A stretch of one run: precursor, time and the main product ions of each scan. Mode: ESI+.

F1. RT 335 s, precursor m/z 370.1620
m/z (Th),Abund
83.0498,57
159.0807,50
175.0755,52
177.0909,51
187.0752,53
187.1119,54
189.0909,62
201.0912,62
205.0859,54
215.1070,58
217.0858,52
223.1120,56
231.1013,55
233.0809,54
233.1175,51
235.0965,55
239.1069,73
251.1068,54
253.0861,54
253.1207,52
257.1168,52
259.0962,56
267.1010,69
269.1174,59
277.1072,82
281.1176,53
283.1320,54
285.1124,51
295.1176,52
297.1117,53
305.1017,51
309.1332,61
311.1305,60
323.1115,83
337.1274,100
355.1355,66

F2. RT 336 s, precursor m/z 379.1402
m/z (Th),Abund
159.0805,23
173.0960,27
175.0752,23
189.0912,26
197.0962,23
199.1120,23
201.0912,30
213.0910,34
215.1071,29
217.0861,30
227.1065,27
229.0862,28
229.1222,24
231.1019,31
241.1223,23
243.1013,28
245.1171,25
255.1012,27
257.0809,24
257.1169,38
259.0964,32
273.1122,32
287.1272,25
301.1063,31
301.1427,23
319.1154,29
320.1139,24
329.1024,23
346.1273,29
348.1076,22
348.1435,23
362.1596,23
363.1440,23
377.1600,31
377.2119,23
379.1351,100

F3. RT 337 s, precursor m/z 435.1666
m/z (Th),Abund
95.0497,17
120.0810,18
176.0917,38
189.0911,17
199.1118,17
201.0912,17
211.1121,18
213.0910,23
229.0860,17
229.1225,20
237.0909,18
239.1069,22
243.1014,26
253.1225,22
257.0805,17
267.1018,20
269.1175,22
273.1123,17
281.1172,18
285.1121,20
297.1118,22
299.1274,27
311.1280,18
315.1234,17
325.1075,17
341.1388,21
357.1344,20
373.1292,17
389.1583,18
401.1600,21
403.1458,29
404.1355,20
417.1555,36
433.1487,22
433.2367,24
435.1663,100

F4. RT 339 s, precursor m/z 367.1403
m/z (Th),Abund
173.0964,50
175.0756,44
185.0962,41
189.0911,50
201.0911,46
203.1069,41
205.0867,40
213.0912,38
215.1073,41
217.0861,43
217.1227,38
219.1017,43
229.0862,53
231.1016,55
243.1015,45
245.1174,57
247.0968,51
259.0966,46
261.1124,43
273.1123,55
289.1064,59
291.1227,39
305.1364,50
307.1172,39
317.1011,40
333.1313,51
334.1285,60
335.1129,39
336.1447,46
349.1268,63
349.1625,43
351.1434,41
365.1185,41
365.1610,41
365.2451,65
367.1351,100

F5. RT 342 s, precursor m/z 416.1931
m/z (Th),Abund
109.0653,39
173.0964,38
177.0912,34
179.0704,38
189.0912,37
201.0910,36
203.1065,39
205.0864,40
213.0912,34
217.0861,51
225.0911,34
231.1019,48
239.1066,40
243.1014,50
245.0810,38
247.0969,37
255.1015,46
259.0965,36
261.1121,34
267.1016,39
271.0964,34
275.0913,36
283.0962,36
283.1331,36
289.1076,36
303.1223,46
311.1281,36
319.1171,37
321.0967,35
321.1314,54
325.1072,36
363.1432,34
367.1380,40
381.1164,39
381.1546,82
414.3003,100

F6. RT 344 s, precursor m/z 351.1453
m/z (Th),Abund
157.1014,62
159.0806,62
173.0963,79
185.0963,68
187.0756,67
187.1120,63
189.0911,72
201.0912,100
203.1069,82
205.0860,65
213.0912,73
215.1072,69
217.0863,81
217.1227,64
219.1020,62
227.1068,63
229.0863,65
229.1227,71
231.1017,100
233.1171,60
245.0808,64
245.1173,81
247.0966,60
259.0964,82
273.1118,94
289.1429,61
291.0855,62
291.1207,81
292.1183,59
305.1371,69
319.1179,70
320.1123,79
333.1318,89
334.2013,64
349.1247,72
349.2148,58

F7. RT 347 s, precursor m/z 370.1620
m/z (Th),Abund
159.0803,67
189.0913,74
197.0961,64
199.0757,73
201.0913,72
205.0857,73
217.0862,90
225.0911,65
227.1062,69
231.1012,74
233.0807,62
235.0961,62
239.1065,96
241.1223,73
249.1117,69
251.1064,68
253.1223,72
259.0966,65
263.0914,67
267.1013,98
267.1362,64
269.1165,69
277.1067,89
283.1324,71
285.1111,80
293.1014,67
295.0974,74
295.1336,71
299.1268,67
311.1298,83
313.1067,80
323.1112,72
327.1223,68
327.1585,72
337.1276,100
355.1349,69

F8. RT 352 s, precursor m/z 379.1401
m/z (Th),Abund
157.1015,28
173.0963,33
185.0963,33
187.1117,36
189.0913,28
199.0758,30
199.1120,28
201.0909,33
203.1069,28
213.0910,46
215.1070,42
217.0863,35
229.0863,34
229.1225,31
231.1016,34
243.1017,30
255.1015,30
257.1173,36
259.0948,31
259.1322,28
271.1328,30
273.1107,39
285.1124,36
291.1341,46
301.1062,46
301.1424,36
303.1203,28
317.1370,30
319.1176,34
333.1313,28
345.1321,28
351.1561,30
361.1259,36
363.1428,31
377.1558,44
379.1381,100

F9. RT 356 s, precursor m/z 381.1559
m/z (Th),Abund
111.0445,32
159.0805,35
173.0964,39
185.0962,34
187.1119,33
189.0911,50
191.1074,35
201.0910,53
203.1068,33
213.0913,32
215.1070,52
217.0867,45
229.0860,33
229.1223,34
231.1018,40
233.1175,33
241.1216,38
243.1017,61
257.1171,47
259.1333,40
261.1125,34
275.1276,40
285.1122,36
287.1277,34
301.1436,33
303.1218,60
317.1356,33
321.1335,34
331.1175,39
347.1480,43
348.1429,43
349.1291,32
350.1225,37
363.1433,74
365.1595,38
381.1509,100

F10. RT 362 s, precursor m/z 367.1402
m/z (Th),Abund
159.0806,39
175.0755,32
189.0914,42
201.0912,48
203.1067,43
205.0863,34
213.0911,35
215.1070,45
217.0861,34
229.0859,43
229.1225,33
231.1019,44
243.1016,38
245.1176,54
247.0961,46
259.0969,31
261.1120,43
273.1120,39
275.0909,36
275.1269,32
287.1272,37
289.1069,48
289.1428,34
291.1213,39
305.1369,40
307.1169,42
331.1539,33
333.1315,48
334.1287,41
335.1097,36
336.1443,46
349.1262,42
349.1639,47
351.1427,35
365.1555,40
367.1349,100

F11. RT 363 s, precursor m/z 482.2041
m/z (Th),Abund
95.0497,59
133.1015,57
151.0754,66
159.0806,60
163.0751,71
167.0703,73
187.1121,63
201.0911,59
243.1019,65
255.1014,72
267.1017,77
269.1169,68
271.0963,69
285.0756,58
285.1123,57
289.1067,59
295.0966,61
297.1119,70
299.1278,70
309.1117,65
311.1281,67
327.1220,56
345.1330,59
355.1170,63
357.1333,65
371.1124,66
387.1431,100
389.1231,58
405.1547,75
415.1393,90
417.1540,60
433.1494,81
447.1652,56
449.1852,80
465.1751,68
482.2033,84

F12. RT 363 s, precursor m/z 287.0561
m/z (Th),Abund
128.0821,2
155.0857,2
157.1014,2
169.1013,2
171.0806,2
171.1168,2
173.0961,2
183.0806,2
183.1171,3
185.0963,3
197.0963,3
199.0757,3
199.1119,3
201.0912,2
211.1120,2
213.0912,3
213.1276,2
215.1068,2
225.0912,3
225.1276,2
227.0706,3
227.1067,6
229.0863,3
229.1223,2
241.0858,2
241.1224,3
243.1013,2
243.1378,2
255.1017,2
257.1161,2
259.0965,2
259.1329,2
269.1168,2
285.1118,5
285.1456,3
287.0551,100

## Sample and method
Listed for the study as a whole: Synechococcus, environmental samples
Instrument: Q Exactive HF-X
Preparation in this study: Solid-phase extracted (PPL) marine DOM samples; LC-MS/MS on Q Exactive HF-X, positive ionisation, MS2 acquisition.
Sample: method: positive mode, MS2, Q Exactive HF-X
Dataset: DOM Interlab-LCMS 2021 - lab 18
